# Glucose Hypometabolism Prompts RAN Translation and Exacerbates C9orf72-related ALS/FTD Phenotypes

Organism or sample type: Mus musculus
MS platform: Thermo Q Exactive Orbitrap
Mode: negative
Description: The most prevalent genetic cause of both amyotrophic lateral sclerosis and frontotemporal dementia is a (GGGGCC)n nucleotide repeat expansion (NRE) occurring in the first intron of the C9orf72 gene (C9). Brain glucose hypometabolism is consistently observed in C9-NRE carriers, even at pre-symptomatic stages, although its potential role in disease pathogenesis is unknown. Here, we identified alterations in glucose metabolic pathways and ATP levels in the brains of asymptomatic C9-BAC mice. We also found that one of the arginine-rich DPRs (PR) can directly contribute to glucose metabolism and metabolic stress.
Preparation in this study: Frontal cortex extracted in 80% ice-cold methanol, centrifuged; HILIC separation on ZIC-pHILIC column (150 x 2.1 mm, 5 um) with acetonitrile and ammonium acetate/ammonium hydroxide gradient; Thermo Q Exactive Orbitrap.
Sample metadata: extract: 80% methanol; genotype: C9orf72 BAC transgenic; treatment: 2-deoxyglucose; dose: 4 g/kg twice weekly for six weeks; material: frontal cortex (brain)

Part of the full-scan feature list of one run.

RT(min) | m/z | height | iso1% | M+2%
12.74 | 532.840 | 2.7e4 | - | -
12.74 | 242.080 | 2.5e4 | - | -
12.74 | 386.973 | 2.3e4 | - | -
12.74 | 163.015 | 2.2e4 | - | -
12.74 | 152.046 | 2.1e4 | - | -
12.74 | 572.789 | 2.1e4 | - | -
12.74 | 143.046 | 2.1e4 | - | -
12.76 | 172.025 | 5.0e4 | - | -
12.76 | 117.075 | 3.6e4 | - | -
12.76 | 192.066 | 2.2e4 | - | -
12.78 | 432.856 | 8.1e4 | - | -
12.78 | 94.990 | 7.1e4 | - | -
12.78 | 474.812 | 4.2e4 | - | -
12.78 | 273.008 | 3.7e4 | - | -
12.78 | 159.102 | 3.0e4 | - | -
12.78 | 115.051 | 2.6e4 | - | -
12.78 | 151.026 | 2.2e4 | - | -
12.80 | 119.031 | 2.5e4 | - | -
12.80 | 128.072 | 2.2e4 | - | -
12.80 | 149.944 | 2.1e4 | - | -
12.80 | 929.297 | 2.0e4 | - | -
12.82 | 402.994 | 1.1e5 | - | -
12.82 | 139.007 | 5.8e4 | - | -
12.82 | 171.020 | 3.7e4 | - | -
12.82 | 192.034 | 2.6e4 | - | -
12.82 | 180.030 | 2.5e4 | - | -
12.84 | 160.025 | 2.1e5 | - | -
12.84 | 484.986 | 4.9e4 | - | -
12.84 | 227.201 | 2.3e4 | - | -
12.84 | 533.096 | 2.0e4 | - | -
12.87 | 549.052 | 2.4e5 | 19 | -
12.87 | 314.064 | 1.7e5 | - | -
12.87 | 274.954 | 2.1e4 | - | -
12.89 | 435.119 | 2.5e5 | 17 | -
12.89 | 446.976 | 5.5e4 | - | -
12.89 | 125.900 | 5.3e4 | - | -
12.89 | 417.020 | 4.9e4 | - | -
12.89 | 96.995 | 4.4e4 | - | -
12.89 | 497.054 | 2.5e4 | - | -
12.89 | 119.069 | 2.4e4 | - | -
12.91 | 319.043 | 1.9e5 | 8 | -
12.91 | 394.846 | 1.8e5 | 11 | -
12.91 | 170.997 | 1.5e5 | - | -
12.91 | 241.059 | 7.9e4 | - | -
12.91 | 200.056 | 6.4e4 | - | -
12.91 | 328.937 | 3.4e4 | - | -
12.91 | 190.035 | 2.2e4 | - | -
12.91 | 165.055 | 2.1e4 | - | -
12.91 | 426.913 | 2.0e4 | - | -
12.93 | 352.890 | 1.2e5 | - | -
12.95 | 255.912 | 6.7e4 | - | -
12.95 | 315.879 | 6.4e4 | - | -
12.95 | 434.864 | 3.8e4 | - | -
12.95 | 454.813 | 2.5e4 | - | -
12.97 | 425.080 | 3.5e5 | 15 | 7
12.97 | 122.025 | 2.0e5 | - | -
12.97 | 236.902 | 1.7e5 | - | -
12.97 | 220.046 | 5.9e4 | - | -
12.97 | 523.057 | 5.3e4 | - | -
12.97 | 336.887 | 5.2e4 | - | -
12.97 | 296.869 | 5.2e4 | - | -
12.97 | 256.910 | 4.6e4 | - | -
12.97 | 390.954 | 4.5e4 | - | -
12.97 | 316.876 | 4.2e4 | - | -
12.97 | 454.838 | 3.7e4 | - | -
12.97 | 229.954 | 3.4e4 | - | -
12.97 | 227.032 | 2.9e4 | - | -
12.97 | 346.036 | 2.3e4 | - | -
12.99 | 240.018 | 3.4e5 | 7 | 15
12.99 | 312.891 | 1.5e5 | - | -
12.99 | 374.846 | 1.1e5 | 18 | -
12.99 | 392.857 | 1.0e5 | - | -
12.99 | 332.890 | 9.1e4 | - | -
12.99 | 272.924 | 6.9e4 | - | -
12.99 | 350.901 | 5.6e4 | - | -
12.99 | 410.867 | 5.0e4 | - | -
12.99 | 274.872 | 5.0e4 | - | -
12.99 | 161.009 | 4.4e4 | - | -
12.99 | 331.984 | 4.3e4 | - | -
12.99 | 346.947 | 4.1e4 | - | -
12.99 | 202.943 | 3.8e4 | - | -
12.99 | 256.917 | 3.2e4 | - | -
12.99 | 337.995 | 3.1e4 | - | -
12.99 | 434.813 | 3.0e4 | - | -
12.99 | 358.887 | 2.7e4 | - | -
12.99 | 200.943 | 2.5e4 | - | -
12.99 | 118.041 | 2.4e4 | - | -
12.99 | 378.886 | 2.4e4 | - | -
12.99 | 313.004 | 2.3e4 | - | -
12.99 | 299.863 | 2.2e4 | - | -
12.99 | 372.857 | 2.2e4 | - | -
12.99 | 330.952 | 2.2e4 | - | -
13.02 | 252.924 | 3.3e5 | - | -
13.02 | 234.913 | 1.6e5 | - | -
13.02 | 330.901 | 1.5e5 | 14 | -
13.02 | 194.906 | 9.2e4 | - | -
13.02 | 163.025 | 5.4e4 | - | -
13.02 | 390.868 | 4.9e4 | - | -
13.02 | 356.861 | 4.5e4 | - | -
13.02 | 272.883 | 4.4e4 | - | -
13.02 | 408.879 | 4.2e4 | - | -
13.02 | 348.912 | 4.0e4 | - | -
13.02 | 253.924 | 3.7e4 | - | -
13.02 | 242.991 | 3.4e4 | - | -
13.02 | 280.909 | 3.1e4 | - | -
13.02 | 436.965 | 2.8e4 | - | -
13.02 | 313.890 | 2.6e4 | - | -
13.02 | 284.947 | 2.5e4 | - | -
13.02 | 369.010 | 2.1e4 | - | -
13.04 | 338.988 | 3.4e5 | 8 | -
13.04 | 398.955 | 4.8e4 | - | -
13.04 | 137.986 | 2.9e4 | - | -
13.04 | 276.895 | 2.9e4 | - | -
13.04 | 134.025 | 2.5e4 | - | -
13.04 | 372.970 | 2.5e4 | - | -
13.04 | 128.040 | 2.2e4 | - | -
13.06 | 119.039 | 5.1e4 | - | -
13.06 | 128.040 | 3.0e4 | - | -
13.06 | 298.931 | 2.9e4 | - | -
13.06 | 449.033 | 2.9e4 | - | -
13.06 | 414.977 | 2.6e4 | - | -
13.06 | 173.045 | 2.3e4 | - | -
13.08 | 308.968 | 6.1e4 | - | -
13.08 | 271.033 | 5.3e4 | - | -
13.08 | 210.008 | 2.8e4 | - | -
13.08 | 254.936 | 2.3e4 | - | -
13.10 | 272.947 | 1.3e5 | - | -
13.10 | 216.013 | 7.3e4 | - | -
13.10 | 384.956 | 3.1e4 | - | -
13.10 | 172.098 | 2.3e4 | - | -
13.10 | 121.004 | 2.1e4 | - | -
13.12 | 132.973 | 2.6e5 | - | -
13.12 | 686.122 | 3.4e4 | - | -
13.12 | 226.996 | 2.3e4 | - | -
13.12 | 558.004 | 2.1e4 | - | -
13.12 | 142.998 | 2.1e4 | - | -
13.12 | 163.003 | 2.0e4 | - | -
13.14 | 133.054 | 2.9e5 | - | -
13.14 | 168.990 | 2.4e5 | - | -
13.14 | 482.009 | 4.9e4 | - | -
13.14 | 155.071 | 3.3e4 | - | -
13.14 | 333.027 | 2.8e4 | - | -
13.16 | 133.052 | 1.4e5 | - | -
13.16 | 247.166 | 7.8e4 | - | -
13.16 | 99.020 | 4.1e4 | - | -
13.16 | 351.037 | 3.2e4 | - | -
13.16 | 677.962 | 2.4e4 | - | -
13.16 | 117.038 | 2.4e4 | - | -
13.18 | 133.007 | 3.1e5 | - | -
13.18 | 460.027 | 2.0e5 | 16 | -
13.18 | 238.977 | 1.2e5 | - | -
13.18 | 133.225 | 9.5e4 | - | -
13.18 | 114.999 | 6.4e4 | - | -
13.18 | 139.015 | 5.6e4 | - | -
13.18 | 350.950 | 4.4e4 | - | -
13.18 | 138.056 | 3.5e4 | - | -
13.18 | 237.980 | 3.3e4 | - | -
13.18 | 299.002 | 3.0e4 | - | -
13.21 | 132.804 | 1.2e5 | - | -
13.21 | 267.035 | 1.2e5 | - | -
13.21 | 252.973 | 1.1e5 | - | -
13.21 | 289.017 | 8.8e4 | - | -
13.21 | 146.025 | 7.7e4 | - | -
13.21 | 725.108 | 4.5e4 | - | -
13.21 | 622.080 | 4.3e4 | - | -
13.21 | 119.030 | 4.3e4 | - | -
13.21 | 119.025 | 3.4e4 | - | -
13.21 | 317.954 | 3.2e4 | - | -
13.21 | 328.026 | 3.0e4 | - | -
13.21 | 114.971 | 2.6e4 | - | -
13.23 | 464.946 | 2.1e5 | 26 | -
13.23 | 122.025 | 2.0e5 | - | -
13.23 | 137.035 | 1.2e5 | - | -
13.23 | 72.993 | 1.1e5 | - | -
13.23 | 303.012 | 7.7e4 | - | -
13.23 | 290.981 | 6.8e4 | - | -
13.23 | 108.045 | 6.6e4 | - | -
13.23 | 215.017 | 5.9e4 | - | -
13.23 | 185.082 | 5.3e4 | - | -
13.23 | 579.986 | 4.2e4 | - | -
13.23 | 150.002 | 3.6e4 | - | -
13.23 | 126.056 | 3.2e4 | - | -
13.25 | 349.021 | 2.6e5 | - | -
13.25 | 115.040 | 2.3e5 | - | -
13.25 | 384.032 | 8.9e4 | - | -
13.25 | 315.957 | 8.0e4 | - | -
13.25 | 171.102 | 6.7e4 | - | -
13.25 | 348.025 | 6.1e4 | - | -
13.25 | 125.900 | 5.6e4 | - | -
13.25 | 159.010 | 5.2e4 | - | -
13.25 | 167.035 | 4.8e4 | - | -
13.25 | 152.046 | 3.1e4 | - | -
13.25 | 163.015 | 2.8e4 | - | -
13.25 | 168.066 | 2.7e4 | - | -
13.27 | 476.957 | 2.5e4 | - | -
13.27 | 128.072 | 2.2e4 | - | -
13.29 | 112.999 | 2.5e5 | - | -
13.29 | 127.003 | 7.7e4 | - | -
13.29 | 141.019 | 6.0e4 | - | -
13.29 | 114.999 | 5.6e4 | - | -
13.29 | 401.029 | 5.1e4 | - | -
13.29 | 472.908 | 2.7e4 | - | -
13.29 | 121.041 | 2.2e4 | - | -
13.29 | 211.097 | 2.1e4 | - | -
13.31 | 394.930 | 1.1e5 | - | -
13.31 | 171.139 | 6.7e4 | - | -
13.31 | 519.051 | 2.9e4 | - | -
13.33 | 356.999 | 2.0e5 | 9 | -
13.33 | 536.068 | 1.1e5 | - | -
13.33 | 393.044 | 1.1e5 | - | -
13.33 | 535.036 | 8.1e4 | - | -
13.33 | 349.054 | 4.6e4 | - | -
13.33 | 685.006 | 4.3e4 | - | -
13.33 | 479.006 | 3.7e4 | - | -
13.33 | 189.051 | 2.9e4 | - | -
13.33 | 194.997 | 2.6e4 | - | -
13.33 | 96.972 | 2.3e4 | - | -
13.33 | 218.006 | 2.2e4 | - | -
13.33 | 467.043 | 2.1e4 | - | -
13.35 | 587.029 | 6.4e4 | - | -
13.35 | 114.971 | 4.2e4 | - | -
13.35 | 378.981 | 3.9e4 | - | -
13.35 | 242.996 | 3.5e4 | - | -
13.35 | 215.993 | 3.4e4 | - | -
13.35 | 149.944 | 2.4e4 | - | -
13.35 | 163.051 | 2.1e4 | - | -
13.35 | 358.887 | 2.1e4 | - | -
13.35 | 88.012 | 2.0e4 | - | -
13.37 | 392.942 | 2.7e5 | 16 | -
13.37 | 313.969 | 2.5e5 | - | -
13.37 | 357.070 | 1.3e5 | - | -
13.37 | 169.087 | 7.6e4 | - | -
13.37 | 182.997 | 7.5e4 | - | -
13.37 | 391.946 | 6.7e4 | - | -
13.37 | 196.895 | 5.5e4 | - | -
13.37 | 416.965 | 4.9e4 | - | -
13.37 | 237.987 | 3.6e4 | - | -
13.37 | 236.902 | 2.9e4 | - | -
13.37 | 334.879 | 2.8e4 | - | -
13.37 | 212.980 | 2.4e4 | - | -
13.37 | 137.986 | 2.4e4 | - | -
13.37 | 96.966 | 2.1e4 | - | -
13.37 | 188.020 | 2.0e4 | - | -
13.39 | 235.991 | 1.7e5 | - | -
13.39 | 470.919 | 3.8e4 | - | -
13.39 | 210.008 | 3.7e4 | - | -
13.39 | 166.975 | 2.8e4 | - | -
13.39 | 89.047 | 2.6e4 | - | -
13.39 | 138.031 | 2.4e4 | - | -
13.39 | 231.014 | 2.0e4 | - | -
13.41 | 111.020 | 3.1e5 | - | -
13.41 | 306.979 | 3.3e4 | - | -
13.41 | 128.040 | 2.1e4 | - | -
13.44 | 254.913 | 2.3e5 | - | -
13.44 | 384.956 | 6.0e4 | - | -
13.44 | 157.014 | 2.9e4 | - | -
13.46 | 209.009 | 3.3e4 | - | -
13.46 | 257.078 | 2.8e4 | - | -
13.46 | 160.061 | 2.4e4 | - | -
13.46 | 198.918 | 2.4e4 | - | -
13.46 | 199.097 | 2.2e4 | - | -
13.46 | 145.087 | 2.2e4 | - | -
13.48 | 195.030 | 2.8e4 | - | -
13.48 | 742.068 | 2.3e4 | - | -
13.48 | 89.003 | 2.1e4 | - | -
13.50 | 373.065 | 2.5e5 | 13 | -
13.50 | 189.004 | 1.1e5 | - | -
13.50 | 314.880 | 1.0e5 | - | -
13.50 | 415.021 | 5.2e4 | - | -
13.50 | 395.047 | 4.1e4 | - | -
13.50 | 336.887 | 2.4e4 | - | -
13.50 | 276.085 | 2.1e4 | - | -
13.52 | 165.019 | 2.1e5 | - | -
13.52 | 297.070 | 8.1e4 | - | -
13.52 | 298.931 | 3.4e4 | - | -
13.52 | 332.976 | 2.2e4 | - | -
13.52 | 450.948 | 2.1e4 | - | -
13.54 | 505.988 | 6.9e4 | - | -
13.54 | 318.094 | 5.7e4 | - | -
13.54 | 286.033 | 2.9e4 | - | -
13.56 | 402.994 | 1.5e5 | - | -
13.56 | 329.021 | 4.0e4 | - | -
13.56 | 174.017 | 3.9e4 | - | -
13.56 | 535.118 | 3.3e4 | - | -
13.56 | 374.846 | 2.2e4 | - | -
13.56 | 274.872 | 2.1e4 | - | -
13.59 | 225.985 | 1.1e5 | - | -
13.59 | 122.033 | 4.4e4 | - | -
13.59 | 158.126 | 2.9e4 | - | -
13.59 | 318.989 | 2.2e4 | - | -
13.59 | 138.953 | 2.1e4 | - | -
13.61 | 519.052 | 2.8e4 | - | -
13.61 | 194.997 | 2.1e4 | - | -
13.61 | 272.924 | 2.0e4 | - | -
13.63 | 337.000 | 3.3e5 | 8 | -
13.63 | 346.036 | 8.7e4 | - | -
13.63 | 137.036 | 6.8e4 | - | -
13.63 | 341.025 | 4.4e4 | - | -
13.63 | 432.987 | 3.2e4 | - | -
13.65 | 414.977 | 7.8e4 | - | -
13.65 | 160.025 | 5.6e4 | - | -
13.65 | 373.100 | 4.5e4 | - | -
13.65 | 119.030 | 2.9e4 | - | -
13.65 | 161.009 | 2.3e4 | - | -
13.67 | 208.018 | 1.2e5 | - | -
13.67 | 481.050 | 8.0e4 | - | -
13.67 | 135.025 | 2.5e4 | - | -
13.67 | 359.050 | 2.0e4 | - | -
13.69 | 261.072 | 2.4e5 | 11 | -
13.69 | 243.062 | 8.1e4 | - | -
13.69 | 199.969 | 4.4e4 | - | -
13.69 | 390.953 | 3.0e4 | - | -
13.69 | 143.046 | 2.2e4 | - | -
13.72 | 310.988 | 1.5e5 | - | -
13.72 | 466.942 | 9.5e4 | 23 | -
13.72 | 127.003 | 7.1e4 | - | -
13.72 | 175.036 | 4.3e4 | - | -
13.72 | 309.992 | 3.9e4 | - | -
13.74 | 388.965 | 2.8e5 | 12 | -
13.74 | 709.121 | 2.8e4 | - | -
13.74 | 371.538 | 2.8e4 | - | -
13.76 | 633.126 | 8.2e4 | 24 | -
13.76 | 387.969 | 7.1e4 | - | -
13.76 | 306.068 | 2.7e4 | - | -
13.76 | 465.946 | 2.7e4 | - | -
13.76 | 189.124 | 2.5e4 | - | -
13.76 | 338.887 | 2.5e4 | - | -
13.76 | 176.020 | 2.3e4 | - | -
13.76 | 128.030 | 2.2e4 | - | -
13.76 | 731.103 | 2.2e4 | - | -
13.76 | 421.075 | 2.1e4 | - | -
13.78 | 272.000 | 3.3e5 | 8 | -
13.78 | 305.068 | 3.2e5 | 20 | -
13.78 | 338.066 | 5.4e4 | - | -
13.78 | 209.019 | 3.2e4 | - | -
13.78 | 239.003 | 2.0e4 | - | -
13.80 | 304.078 | 1.4e5 | - | -
13.80 | 200.056 | 5.8e4 | - | -
13.80 | 235.913 | 3.4e4 | - | -
13.80 | 655.108 | 2.2e4 | - | -
13.82 | 152.986 | 2.8e5 | - | -
13.82 | 229.046 | 1.6e5 | - | -
13.82 | 404.053 | 3.9e4 | - | -
13.82 | 217.071 | 2.2e4 | - | -
13.82 | 369.976 | 2.0e4 | - | -
13.85 | 349.977 | 3.3e4 | - | -
13.85 | 278.920 | 3.0e4 | - | -
13.87 | 262.963 | 8.0e4 | - | -
13.87 | 356.898 | 3.6e4 | - | -
13.87 | 276.895 | 2.5e4 | - | -
13.89 | 190.035 | 9.7e4 | - | -
13.89 | 119.038 | 3.8e4 | - | -
13.89 | 314.888 | 2.1e4 | - | -
13.91 | 408.879 | 6.6e4 | - | -
13.93 | 330.901 | 3.2e5 | 16 | 11
13.93 | 234.913 | 3.0e5 | - | -
13.93 | 312.891 | 2.5e5 | - | -
13.93 | 348.912 | 1.4e5 | 18 | -
13.93 | 507.140 | 9.6e4 | 20 | -
13.93 | 317.099 | 9.0e4 | - | -
13.93 | 282.029 | 7.7e4 | - | -
13.93 | 182.997 | 7.4e4 | - | -
13.93 | 253.924 | 6.5e4 | - | -
13.93 | 390.868 | 5.5e4 | 25 | -
13.93 | 426.889 | 5.2e4 | 30 | -
13.93 | 254.921 | 5.0e4 | - | -
13.93 | 340.940 | 4.1e4 | - | -
13.93 | 208.934 | 3.8e4 | - | -
13.93 | 280.013 | 3.5e4 | - | -
13.93 | 372.857 | 2.5e4 | - | -
13.93 | 282.957 | 2.0e4 | - | -
13.96 | 270.935 | 5.0e4 | - | -
13.96 | 175.946 | 4.1e4 | - | -
13.96 | 204.938 | 2.2e4 | - | -
13.96 | 334.089 | 2.1e4 | - | -
13.98 | 170.997 | 1.3e5 | - | -
13.98 | 232.924 | 2.9e4 | - | -
14.00 | 259.013 | 2.4e5 | 6 | -
14.00 | 195.992 | 9.8e4 | - | -
14.00 | 307.080 | 8.8e4 | - | -
14.00 | 209.030 | 8.1e4 | - | -
14.00 | 254.991 | 6.3e4 | - | -
14.00 | 232.952 | 5.6e4 | - | -
14.00 | 206.030 | 4.7e4 | - | -
14.00 | 192.034 | 4.0e4 | - | -
14.00 | 313.890 | 3.8e4 | - | -
14.00 | 171.077 | 3.1e4 | - | -
14.00 | 176.944 | 2.8e4 | - | -
14.00 | 174.954 | 2.7e4 | - | -
14.00 | 294.880 | 2.4e4 | - | -
14.00 | 235.953 | 2.0e4 | - | -
14.02 | 154.975 | 1.9e5 | - | -
14.02 | 122.025 | 1.8e5 | - | -
14.02 | 532.100 | 7.9e4 | 23 | -
14.02 | 139.007 | 5.0e4 | - | -
14.02 | 310.930 | 4.9e4 | - | -
14.02 | 229.954 | 4.4e4 | - | -
14.02 | 366.936 | 4.1e4 | - | -
14.02 | 273.883 | 2.9e4 | - | -
14.02 | 96.960 | 2.4e4 | - | -
